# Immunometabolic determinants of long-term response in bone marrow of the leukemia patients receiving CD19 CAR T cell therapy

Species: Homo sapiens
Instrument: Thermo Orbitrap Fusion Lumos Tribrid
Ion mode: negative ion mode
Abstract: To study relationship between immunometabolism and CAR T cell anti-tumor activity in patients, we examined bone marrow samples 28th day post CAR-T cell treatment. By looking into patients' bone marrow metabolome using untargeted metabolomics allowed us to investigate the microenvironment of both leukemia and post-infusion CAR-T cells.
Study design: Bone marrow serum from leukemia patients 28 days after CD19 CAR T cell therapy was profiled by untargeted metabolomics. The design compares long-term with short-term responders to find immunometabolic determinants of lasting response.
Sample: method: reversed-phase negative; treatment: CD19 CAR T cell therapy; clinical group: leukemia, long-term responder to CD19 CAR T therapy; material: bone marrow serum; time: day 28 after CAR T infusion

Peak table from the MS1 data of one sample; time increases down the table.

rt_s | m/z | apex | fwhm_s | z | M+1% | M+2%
55 | 891.8325 | 1.1e6 | 4 | - | - | -
55 | 815.8572 | 1.1e6 | 5 | - | - | -
55 | 747.8695 | 1.0e6 | 4 | 1 | 32 | -
55 | 713.8761 | 8.7e5 | 5 | 1 | 25 | -
55 | 653.8773 | 6.1e5 | 4 | - | - | -
55 | 824.3466 | 5.7e5 | 3 | 2 | 76 | -
55 | 993.8135 | 5.7e5 | 4 | 1 | 76 | -
55 | 679.8821 | 5.0e5 | 4 | 2 | 52 | -
55 | 884.3458 | 5.0e5 | 3 | - | - | -
55 | 899.8191 | 5.0e5 | 3 | - | - | -
55 | 865.8253 | 4.5e5 | 4 | - | - | -
55 | 858.3401 | 4.4e5 | 4 | - | - | -
55 | 722.3658 | 4.3e5 | 4 | - | - | -
55 | 1095.7937 | 4.2e5 | 3 | - | - | -
55 | 974.8286 | 3.8e5 | 6 | - | - | -
55 | 820.3372 | 3.8e5 | 5 | - | - | -
55 | 771.8300 | 3.6e5 | 4 | - | - | -
55 | 854.3305 | 3.5e5 | 5 | - | - | -
55 | 967.8067 | 3.1e5 | 3 | - | - | -
55 | 870.8039 | 2.8e5 | 3 | - | - | -
55 | 847.8105 | 2.8e5 | 4 | - | - | -
55 | 926.3279 | 2.7e5 | 3 | - | - | -
55 | 805.8236 | 2.7e5 | 5 | - | - | -
55 | 714.3776 | 2.6e5 | 4 | 2 | 84 | -
55 | 818.7866 | 2.2e5 | 3 | - | - | -
56 | 781.8634 | 1.1e6 | 3 | - | - | -
56 | 849.8505 | 1.0e6 | 3 | - | - | -
56 | 883.8441 | 1.0e6 | 3 | - | - | -
56 | 178.2955 | 9.6e5 | 3 | - | - | -
56 | 925.8264 | 7.9e5 | 5 | - | - | -
56 | 959.8199 | 6.6e5 | 4 | - | - | -
56 | 790.3532 | 5.8e5 | 3 | - | - | -
56 | 763.8449 | 5.3e5 | 4 | - | - | -
56 | 831.8329 | 5.2e5 | 5 | - | - | -
56 | 756.3597 | 5.0e5 | 3 | 2 | 52 | -
56 | 892.3339 | 5.0e5 | 5 | - | - | -
56 | 1061.8013 | 4.7e5 | 4 | 1 | 63 | -
56 | 850.3524 | 4.6e5 | 3 | - | - | -
56 | 748.3709 | 4.5e5 | 3 | 2 | 73 | -
56 | 782.3648 | 4.5e5 | 3 | - | - | -
56 | 816.3586 | 4.4e5 | 4 | 2 | 94 | -
56 | 797.8389 | 4.3e5 | 4 | - | - | -
56 | 802.8160 | 4.1e5 | 4 | - | - | -
56 | 985.8252 | 4.1e5 | 4 | - | - | -
56 | 1053.8108 | 4.1e5 | 3 | - | - | -
56 | 695.8581 | 3.4e5 | 3 | - | - | -
56 | 539.0075 | 3.3e5 | 6 | - | - | -
56 | 1001.7998 | 3.0e5 | 4 | - | - | -
56 | 703.8419 | 2.8e5 | 5 | - | - | -
56 | 994.3152 | 2.6e5 | 3 | 2 | 166 | -
56 | 917.8384 | 7.8e5 | 3 | - | - | -
56 | 951.8321 | 6.8e5 | 5 | - | - | -
56 | 742.9704 | 6.1e5 | 6 | - | - | -
56 | 946.8099 | 5.0e5 | 5 | - | - | -
56 | 1027.8074 | 4.8e5 | 4 | 2 | 65 | -
56 | 729.8514 | 4.7e5 | 3 | - | - | -
56 | 810.9574 | 4.6e5 | 6 | - | - | -
56 | 933.8130 | 3.4e5 | 4 | - | - | -
56 | 937.8834 | 3.3e5 | 4 | - | - | -
56 | 918.3398 | 3.2e5 | 3 | - | - | -
56 | 813.8545 | 3.1e5 | 5 | - | - | -
56 | 1163.7816 | 3.1e5 | 3 | - | - | -
56 | 1035.7958 | 3.1e5 | 3 | - | - | -
56 | 752.3501 | 3.1e5 | 3 | - | - | -
56 | 960.3210 | 2.9e5 | 3 | - | - | -
56 | 881.8417 | 2.9e5 | 5 | - | - | -
56 | 856.8306 | 2.8e5 | 4 | - | - | -
56 | 991.8078 | 2.7e5 | 3 | - | - | -
56 | 720.8568 | 2.5e5 | 3 | - | - | -
56 | 946.9327 | 2.4e5 | 5 | - | - | -
57 | 774.9234 | 4.4e5 | 5 | - | - | -
57 | 1378.7398 | 4.2e5 | 4 | - | - | -
57 | 878.9450 | 3.9e5 | 6 | - | - | -
57 | 888.3250 | 3.5e5 | 5 | - | - | -
57 | 816.9042 | 3.2e5 | 4 | - | - | -
57 | 836.8445 | 2.3e5 | 3 | - | - | -
57 | 564.9365 | 2.3e5 | 3 | - | - | -
57 | 873.8111 | 2.2e5 | 3 | - | - | -
57 | 621.0111 | 7.0e5 | 6 | - | - | -
57 | 1087.8067 | 6.6e5 | 5 | - | - | -
57 | 835.9022 | 6.1e5 | 4 | - | - | -
57 | 858.8361 | 5.4e5 | 5 | - | - | -
57 | 722.8598 | 5.1e5 | 5 | - | - | -
57 | 1002.4820 | 5.0e5 | 3 | - | - | -
57 | 1209.7717 | 3.2e5 | 4 | - | - | -
57 | 978.8870 | 3.0e5 | 4 | - | - | -
57 | 1223.7829 | 3.0e5 | 4 | - | - | -
57 | 938.3252 | 3.0e5 | 5 | - | - | -
57 | 733.9221 | 2.7e5 | 4 | - | - | -
57 | 779.8616 | 2.7e5 | 3 | - | - | -
57 | 417.0486 | 2.5e5 | 7 | - | - | -
58 | 688.9984 | 9.2e5 | 6 | - | - | -
58 | 756.9857 | 7.8e5 | 6 | - | - | -
58 | 246.9448 | 7.5e5 | 5 | - | - | -
58 | 824.9732 | 7.2e5 | 6 | - | - | -
58 | 112.9877 | 7.1e5 | 6 | - | - | -
58 | 586.8825 | 7.1e5 | 3 | - | - | -
58 | 892.9604 | 6.1e5 | 6 | - | - | -
58 | 654.8705 | 6.1e5 | 4 | - | - | -
58 | 518.8946 | 5.9e5 | 3 | - | - | -
58 | 1155.7953 | 5.7e5 | 4 | - | - | -
58 | 790.8478 | 5.6e5 | 5 | - | - | -
58 | 450.9077 | 5.2e5 | 3 | - | - | -
58 | 1042.8165 | 4.9e5 | 5 | - | - | -
58 | 847.8482 | 4.3e5 | 5 | - | - | -
58 | 869.8948 | 4.0e5 | 4 | - | - | -
58 | 1337.2601 | 2.7e5 | 3 | - | - | -
58 | 1133.4644 | 2.3e5 | 2 | - | - | -
59 | 1133.2992 | 1.2e6 | 4 | 2 | 98 | -
59 | 1024.8099 | 1.2e6 | 3 | - | - | -
59 | 1047.4729 | 1.1e6 | 4 | - | - | -
59 | 1087.4727 | 1.1e6 | 4 | - | - | -
59 | 1110.1351 | 1.1e6 | 3 | - | - | -
59 | 1115.4609 | 9.1e5 | 4 | - | - | -
59 | 1019.4858 | 8.9e5 | 4 | - | - | -
59 | 1002.1478 | 8.4e5 | 4 | - | - | -
59 | 1133.1327 | 7.8e5 | 2 | - | - | -
59 | 1155.4612 | 7.7e5 | 4 | - | - | -
59 | 1183.4474 | 7.7e5 | 3 | - | - | -
59 | 1160.7848 | 7.3e5 | 4 | - | - | -
59 | 1201.2868 | 7.1e5 | 4 | - | - | -
59 | 1019.8197 | 6.8e5 | 6 | - | - | -
59 | 809.3364 | 6.7e5 | 6 | - | - | -
59 | 842.9098 | 5.9e5 | 5 | - | - | -
59 | 1310.7534 | 5.9e5 | 4 | - | - | -
59 | 606.9954 | 5.7e5 | 6 | - | - | -
59 | 1110.4696 | 5.6e5 | 4 | - | - | -
59 | 1246.1101 | 5.6e5 | 3 | - | - | -
59 | 910.8977 | 5.3e5 | 5 | - | - | -
59 | 1303.2688 | 5.3e5 | 3 | - | - | -
59 | 1025.1450 | 5.3e5 | 4 | - | - | -
59 | 674.9828 | 5.2e5 | 6 | - | - | -
59 | 1175.2802 | 5.1e5 | 4 | 2 | 106 | -
59 | 979.3043 | 5.0e5 | 4 | - | - | -
59 | 1370.7506 | 5.0e5 | 5 | - | - | -
59 | 945.3117 | 4.6e5 | 5 | - | - | -
59 | 1352.7332 | 4.6e5 | 3 | - | - | -
59 | 1088.1415 | 4.5e5 | 3 | - | - | -
59 | 1223.4461 | 4.5e5 | 4 | - | - | -
59 | 1404.7475 | 4.5e5 | 4 | - | - | -
59 | 711.8744 | 4.4e5 | 5 | - | - | -
59 | 485.0355 | 4.4e5 | 6 | - | - | -
59 | 801.9093 | 4.1e5 | 5 | - | - | -
59 | 1161.1195 | 4.0e5 | 3 | - | - | -
59 | 745.8674 | 4.0e5 | 6 | - | - | -
59 | 1243.2686 | 3.9e5 | 4 | - | - | -
59 | 1251.7657 | 3.6e5 | 2 | - | - | -
59 | 471.0200 | 3.5e5 | 6 | - | - | -
59 | 960.9474 | 3.2e5 | 6 | - | - | -
59 | 1274.0966 | 3.2e5 | 3 | - | - | -
59 | 1143.4480 | 3.1e5 | 3 | - | - | -
59 | 1115.2793 | 3.0e5 | 3 | - | - | -
59 | 157.0119 | 2.9e5 | 7 | - | - | -
59 | 631.3807 | 2.5e5 | 4 | - | - | -
59 | 1167.2927 | 1.2e6 | 4 | - | - | -
59 | 1073.2993 | 1.1e6 | 4 | - | - | -
59 | 1092.7964 | 1.1e6 | 5 | - | - | -
59 | 1046.7902 | 1.1e6 | 4 | 1 | 91 | -
59 | 1208.7720 | 1.0e6 | 5 | - | - | -
59 | 1242.7657 | 1.0e6 | 4 | - | - | -
59 | 623.3938 | 9.5e5 | 5 | 2 | 50 | -
59 | 974.1602 | 8.6e5 | 4 | - | - | -
59 | 1336.7596 | 8.6e5 | 4 | - | - | -
59 | 1115.7891 | 8.2e5 | 3 | - | - | -
59 | 1065.1452 | 7.8e5 | 2 | - | - | -
59 | 1138.1224 | 7.7e5 | 3 | 3 | 124 | -
59 | 1235.2803 | 7.6e5 | 4 | - | - | -
59 | 1141.2872 | 7.6e5 | 4 | - | - | -
59 | 1216.7578 | 7.2e5 | 5 | - | - | -
59 | 1093.1317 | 7.0e5 | 3 | - | - | -
59 | 1302.7647 | 6.8e5 | 5 | - | - | -
59 | 1098.1213 | 6.5e5 | 4 | - | - | -
59 | 741.3491 | 6.5e5 | 2 | - | - | -
59 | 1042.4831 | 6.1e5 | 5 | - | - | -
59 | 1070.4699 | 6.1e5 | 3 | - | - | -
59 | 1048.1403 | 5.8e5 | 2 | - | - | -
59 | 775.3428 | 5.3e5 | 6 | 2 | 99 | -
59 | 1075.4586 | 5.2e5 | 4 | - | - | -
59 | 997.1576 | 5.0e5 | 5 | 3 | 105 | -
59 | 553.0231 | 4.8e5 | 6 | - | - | -
59 | 1052.7978 | 4.8e5 | 5 | - | - | -
59 | 1284.7451 | 4.7e5 | 5 | - | - | -
59 | 974.4949 | 4.2e5 | 4 | - | - | -
59 | 1013.2992 | 4.2e5 | 5 | 2 | 177 | -
59 | 1116.1295 | 4.2e5 | 4 | - | - | -
59 | 1025.4785 | 4.1e5 | 4 | - | - | -
59 | 1065.4790 | 4.1e5 | 4 | - | - | -
59 | 1166.1084 | 4.1e5 | 4 | - | - | -
59 | 103.2046 | 4.0e5 | 5 | - | - | -
59 | 110.7589 | 2.5e5 | 4 | - | - | -
59 | 1250.7544 | 2.4e5 | 4 | - | - | -
60 | 620.8466 | 1.1e6 | 5 | - | - | -
60 | 552.8584 | 8.5e5 | 4 | - | - | -
60 | 264.9343 | 8.1e5 | 5 | - | - | -
60 | 952.7990 | 1.0e6 | 2 | - | - | -
62 | 260.9985 | 1.1e6 | 3 | - | - | -
62 | 336.7886 | 1.2e6 | 2 | - | - | -
62 | 116.9286 | 1.1e6 | 5 | - | - | -
62 | 239.0167 | 9.5e5 | 2 | - | - | -
62 | 334.7915 | 6.6e5 | 2 | - | - | -
63 | 128.0354 | 7.0e5 | 2 | - | - | -
63 | 624.7384 | 4.7e5 | 3 | - | - | -
63 | 176.0098 | 4.7e5 | 2 | - | - | -
63 | 183.9631 | 4.6e5 | 2 | - | - | -
63 | 288.7695 | 4.0e5 | 2 | - | - | -
63 | 626.7356 | 3.3e5 | 2 | - | - | -
63 | 214.0490 | 3.2e5 | 2 | - | - | -
63 | 169.8504 | 2.2e5 | 2 | - | - | -
63 | 225.9866 | 7.5e5 | 2 | - | - | -
63 | 161.8502 | 7.3e5 | 19 | - | - | -
63 | 163.8472 | 7.2e5 | 19 | - | - | -
63 | 127.8704 | 6.6e5 | 4 | - | - | -
63 | 204.0045 | 6.2e5 | 2 | - | - | -
63 | 108.9021 | 5.0e5 | 5 | - | - | -
63 | 166.8335 | 4.0e5 | 5 | - | - | -
63 | 283.9453 | 3.1e5 | 2 | - | - | -
63 | 285.9424 | 2.3e5 | 2 | - | - | -
63 | 168.0281 | 2.1e5 | 2 | - | - | -
63 | 183.8356 | 2.1e5 | 9 | - | - | -
63 | 401.8600 | 1.8e5 | 2 | - | - | -
64 | 341.8951 | 1.1e6 | 3 | - | - | -
64 | 332.9477 | 5.2e5 | 4 | - | - | -
64 | 330.9506 | 4.8e5 | 4 | - | - | -
64 | 232.0473 | 4.5e5 | 3 | - | - | -
64 | 686.8878 | 2.6e5 | 3 | - | - | -
64 | 347.9647 | 2.4e5 | 2 | - | - | -
64 | 290.0061 | 2.4e5 | 2 | - | - | -
64 | 746.8430 | 2.2e5 | 2 | - | - | -
64 | 307.9155 | 2.2e5 | 2 | - | - | -
64 | 407.9207 | 2.0e5 | 2 | - | - | -
64 | 688.8849 | 1.9e5 | 2 | - | - | -
64 | 343.9013 | 1.8e5 | 2 | - | - | -
64 | 744.8465 | 1.6e5 | 3 | - | - | -
64 | 314.9344 | 1.6e5 | 2 | - | - | -
64 | 222.9729 | 1.6e5 | 4 | - | - | -
64 | 467.9459 | 6.3e5 | 3 | - | - | -
64 | 409.9875 | 5.5e5 | 3 | - | - | -
64 | 407.9904 | 5.0e5 | 3 | - | - | -
64 | 465.9490 | 4.8e5 | 3 | - | - | -
64 | 350.0314 | 3.8e5 | 3 | - | - | -
64 | 525.9046 | 3.7e5 | 2 | - | - | -
64 | 272.9917 | 3.6e5 | 4 | - | - | -
64 | 217.0173 | 3.3e5 | 4 | - | - | -
64 | 343.8921 | 3.3e5 | 2 | - | - | -
64 | 469.9431 | 3.1e5 | 2 | - | - | -
64 | 352.0285 | 3.0e5 | 3 | - | - | -
64 | 527.9018 | 2.7e5 | 3 | - | - | -
64 | 276.9603 | 2.6e5 | 4 | - | - | -
64 | 583.8634 | 2.5e5 | 3 | - | - | -
64 | 217.0476 | 2.4e5 | 4 | - | - | -
64 | 274.9887 | 2.4e5 | 4 | - | - | -
64 | 523.9075 | 2.4e5 | 3 | - | - | -
64 | 223.8610 | 2.3e5 | 4 | - | - | -
64 | 334.9447 | 2.1e5 | 3 | - | - | -
64 | 312.9373 | 2.0e5 | 4 | - | - | -
64 | 213.0178 | 2.0e5 | 4 | - | - | -
64 | 585.8607 | 1.9e5 | 3 | - | - | -
64 | 643.8198 | 1.8e5 | 2 | - | - | -
64 | 193.0359 | 1.7e5 | 4 | - | - | -
64 | 530.0951 | 1.7e5 | 2 | - | - | -
64 | 403.0368 | 1.6e5 | 3 | - | - | -
65 | 158.8470 | 7.6e5 | 6 | - | - | -
65 | 221.8639 | 6.9e5 | 4 | - | - | -
65 | 219.8667 | 6.6e5 | 4 | - | - | -
65 | 179.0565 | 5.5e5 | 5 | - | - | -
65 | 175.0727 | 3.2e5 | 2 | - | - | -
65 | 225.0620 | 2.2e5 | 4 | - | - | -
65 | 178.8585 | 2.0e5 | 4 | - | - | -
65 | 176.8610 | 1.7e5 | 3 | - | - | -
66 | 195.0520 | 8.0e5 | 4 | - | - | -
66 | 165.0408 | 3.7e5 | 4 | - | - | -
66 | 161.8428 | 3.4e5 | 6 | - | - | -
66 | 141.8684 | 2.7e5 | 7 | - | - | -
66 | 175.8499 | 2.1e5 | 12 | - | - | -
66 | 143.8655 | 1.9e5 | 8 | - | - | -
66 | 203.7993 | 1.0e6 | 13 | - | - | -
66 | 368.0601 | 5.9e5 | 3 | 1 | 17 | -
66 | 159.8791 | 3.8e5 | 12 | - | - | -
66 | 390.0422 | 2.9e5 | 3 | - | - | -
66 | 161.8761 | 2.6e5 | 12 | - | - | -
66 | 258.9828 | 1.7e5 | 4 | - | - | -
67 | 112.9859 | 8.5e5 | 2 | - | - | -
67 | 377.0866 | 6.6e5 | 4 | 1 | 14 | 28
67 | 239.7611 | 5.6e5 | 10 | - | - | -
67 | 245.7530 | 2.1e5 | 8 | - | - | -
67 | 241.7585 | 1.1e6 | 10 | - | - | -
67 | 243.7557 | 7.5e5 | 10 | - | - | -
67 | 192.9895 | 6.8e5 | 4 | - | - | -
67 | 211.8312 | 2.6e5 | 19 | - | - | -
67 | 165.8443 | 2.3e5 | 18 | - | - | -
67 | 194.9869 | 1.8e5 | 4 | - | - | -
68 | 203.8444 | 4.0e5 | 19 | - | - | -
68 | 425.0821 | 3.2e5 | 3 | - | - | -
68 | 199.8159 | 2.9e5 | 9 | - | - | -
68 | 215.9053 | 2.2e5 | 2 | - | - | -
69 | 296.0872 | 8.2e5 | 3 | 1 | 13 | -
69 | 354.0460 | 3.2e5 | 3 | - | - | -
69 | 156.9257 | 1.7e5 | 14 | - | - | -
69 | 412.0050 | 1.5e5 | 2 | - | - | -
69 | 539.1399 | 3.4e5 | 5 | 1 | 22 | 34
69 | 175.8402 | 2.4e5 | 10 | - | - | -
69 | 124.9918 | 1.5e5 | 4 | - | - | -
70 | 207.8119 | 6.7e5 | 7 | - | - | -
70 | 154.9286 | 5.0e5 | 17 | - | - | -
70 | 308.0997 | 1.7e5 | 5 | - | - | -
70 | 209.8089 | 9.5e5 | 6 | - | - | -
70 | 132.9006 | 5.9e5 | 9 | - | - | -
70 | 211.8060 | 4.9e5 | 6 | - | - | -
70 | 287.9269 | 3.3e5 | 3 | - | - | -
70 | 289.9239 | 2.8e5 | 3 | - | - | -
70 | 162.9784 | 2.7e5 | 3 | - | - | -
70 | 149.0460 | 2.6e5 | 5 | - | - | -
70 | 105.0196 | 2.5e5 | 3 | - | - | -
70 | 316.7081 | 2.1e5 | 7 | - | - | -
70 | 156.8662 | 1.8e5 | 11 | - | - | -
70 | 347.0760 | 1.7e5 | 4 | - | - | -
71 | 209.0670 | 2.5e5 | 5 | - | - | -
71 | 196.8434 | 3.4e5 | 3 | - | - | -
73 | 173.0936 | 8.1e5 | 2 | - | - | -
73 | 154.8692 | 3.0e5 | 12 | - | - | -
73 | 154.8989 | 2.7e5 | 14 | - | - | -
73 | 256.9914 | 1.9e5 | 3 | - | - | -
73 | 227.1042 | 3.7e5 | 2 | - | - | -
73 | 173.8432 | 2.3e5 | 10 | - | - | -
73 | 347.0035 | 1.9e5 | 9 | - | - | -
74 | 176.8372 | 7.4e5 | 9 | - | - | -
74 | 166.8362 | 2.0e5 | 9 | - | - | -
74 | 146.8671 | 2.1e5 | 13 | - | - | -
74 | 156.8956 | 1.8e5 | 24 | - | - | -
74 | 144.8700 | 1.8e5 | 14 | - | - | -
75 | 164.8396 | 3.9e5 | 8 | - | - | -
75 | 154.8770 | 2.3e5 | 7 | - | - | -
75 | 124.9916 | 2.2e5 | 2 | - | - | -
75 | 437.9311 | 2.1e5 | 8 | - | - | -
75 | 666.7849 | 1.9e5 | 5 | - | - | -
75 | 144.0668 | 1.1e6 | 2 | - | - | -
75 | 401.9543 | 9.4e5 | 9 | 1 | 15 | 37
75 | 178.8791 | 8.5e5 | 8 | - | - | -
75 | 342.0000 | 6.5e5 | 12 | - | - | -
75 | 180.8761 | 5.9e5 | 8 | - | - | -
75 | 309.0212 | 5.9e5 | 11 | - | - | -
75 | 373.9970 | 5.8e5 | 8 | - | - | -
75 | 372.9976 | 5.8e5 | 9 | - | - | -
75 | 548.8695 | 5.1e5 | 5 | 1 | 23 | 106
75 | 459.9130 | 5.0e5 | 7 | - | - | -
75 | 711.0014 | 3.8e5 | 6 | 1 | 37 | -
75 | 608.8258 | 3.7e5 | 5 | 1 | 26 | 53
75 | 632.2060 | 3.6e5 | 3 | 1 | 29 | -
75 | 515.0641 | 3.3e5 | 7 | 1 | 29 | -
75 | 152.8804 | 3.2e5 | 7 | - | - | -
75 | 290.0887 | 3.2e5 | 2 | - | - | -
75 | 150.8841 | 3.0e5 | 8 | - | - | -
75 | 430.9568 | 3.0e5 | 7 | - | - | -
75 | 606.8288 | 3.0e5 | 6 | 1 | 28 | -
75 | 517.8717 | 2.5e5 | 6 | - | - | -
75 | 313.0658 | 2.5e5 | 10 | - | - | -
75 | 519.8685 | 2.5e5 | 7 | - | - | -
75 | 431.9562 | 2.4e5 | 8 | - | - | -
75 | 176.8842 | 2.1e5 | 8 | - | - | -
75 | 300.0054 | 2.0e5 | 12 | - | - | -
75 | 448.9254 | 1.9e5 | 6 | - | - | -
75 | 409.9741 | 1.8e5 | 8 | - | - | -
75 | 494.9049 | 1.8e5 | 6 | - | - | -
75 | 750.9933 | 1.8e5 | 4 | - | - | -
75 | 552.8635 | 1.7e5 | 6 | - | - | -
75 | 430.9888 | 1.7e5 | 6 | - | - | -
75 | 535.8356 | 1.7e5 | 5 | - | - | -
75 | 439.9283 | 1.7e5 | 9 | - | - | -
75 | 166.8549 | 1.6e5 | 7 | - | - | -
75 | 171.8475 | 1.5e5 | 5 | - | - | -
76 | 336.0083 | 5.6e5 | 12 | 1 | 10 | -
76 | 452.9367 | 5.2e5 | 8 | - | - | -
76 | 174.8874 | 4.6e5 | 8 | - | - | -
76 | 689.0195 | 4.2e5 | 6 | 1 | 46 | 25
76 | 477.8764 | 3.5e5 | 7 | 1 | 23 | 61
76 | 461.9101 | 3.4e5 | 6 | - | - | -
76 | 474.9184 | 3.0e5 | 6 | 1 | 22 | -
76 | 442.9807 | 2.7e5 | 11 | - | - | -
76 | 719.9962 | 2.1e5 | 6 | 1 | 27 | -
76 | 408.9747 | 2.0e5 | 7 | - | - | -
76 | 340.0010 | 1.9e5 | 5 | - | - | -
76 | 537.8323 | 1.6e5 | 6 | - | - | -
76 | 680.0035 | 1.5e5 | 6 | - | - | -
76 | 335.0479 | 1.5e5 | 10 | - | - | -
76 | 413.6506 | 1.5e5 | 4 | - | - | -
77 | 176.9938 | 2.2e5 | 6 | - | - | -
77 | 450.9160 | 2.5e5 | 6 | 1 | 24 | 46
77 | 566.8608 | 2.1e5 | 9 | - | - | -
77 | 187.8739 | 1.5e5 | 7 | - | - | -
77 | 151.0072 | 1.5e5 | 4 | - | - | -
78 | 450.9434 | 5.7e5 | 11 | 1 | 19 | -
78 | 705.0139 | 3.9e5 | 5 | 1 | 40 | -
78 | 356.0095 | 2.3e5 | 10 | - | - | -
78 | 564.8637 | 1.7e5 | 8 | - | - | -
78 | 241.7937 | 1.6e5 | 7 | - | - | -
78 | 197.9023 | 1.6e5 | 5 | - | - | -
79 | 188.9078 | 8.1e5 | 5 | - | - | -
79 | 225.8975 | 6.0e5 | 5 | - | - | -
79 | 506.9050 | 4.8e5 | 10 | 1 | 21 | 73
79 | 162.9087 | 1.7e5 | 14 | - | - | -
